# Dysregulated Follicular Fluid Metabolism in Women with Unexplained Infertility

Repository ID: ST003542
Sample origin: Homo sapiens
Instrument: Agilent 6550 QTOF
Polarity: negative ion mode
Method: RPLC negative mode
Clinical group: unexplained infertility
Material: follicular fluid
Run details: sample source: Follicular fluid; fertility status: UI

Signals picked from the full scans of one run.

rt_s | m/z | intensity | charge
601 | 447.000 | 2.1e3 | -
601 | 841.020 | 2.1e3 | -
601 | 751.018 | 2.1e3 | -
601 | 350.997 | 2.1e3 | -
601 | 829.020 | 2.1e3 | -
601 | 699.016 | 2.1e3 | -
601 | 653.014 | 2.0e3 | -
601 | 823.013 | 2.0e3 | -
601 | 765.018 | 2.0e3 | -
601 | 410.998 | 1.9e3 | -
601 | 525.005 | 1.8e3 | -
604 | 204.990 | 3.2e3 | -
604 | 218.990 | 2.7e3 | -
604 | 423.000 | 2.7e3 | -
604 | 531.003 | 2.7e3 | -
604 | 198.807 | 2.6e3 | -
604 | 278.988 | 2.6e3 | -
604 | 663.015 | 2.6e3 | -
604 | 342.990 | 2.6e3 | -
604 | 883.023 | 2.6e3 | -
604 | 246.999 | 2.5e3 | -
604 | 865.020 | 2.5e3 | -
604 | 334.995 | 2.4e3 | -
604 | 284.997 | 2.4e3 | -
604 | 863.017 | 2.4e3 | -
604 | 889.026 | 2.4e3 | -
604 | 897.026 | 2.3e3 | -
604 | 847.020 | 2.3e3 | -
604 | 352.993 | 2.3e3 | -
604 | 396.998 | 2.3e3 | -
604 | 923.023 | 2.3e3 | -
604 | 819.017 | 2.3e3 | -
604 | 286.994 | 2.3e3 | -
604 | 775.018 | 2.3e3 | -
604 | 382.999 | 2.3e3 | -
604 | 306.996 | 2.3e3 | -
604 | 495.006 | 2.3e3 | -
604 | 871.019 | 2.2e3 | -
604 | 831.016 | 2.2e3 | -
604 | 843.016 | 2.2e3 | -
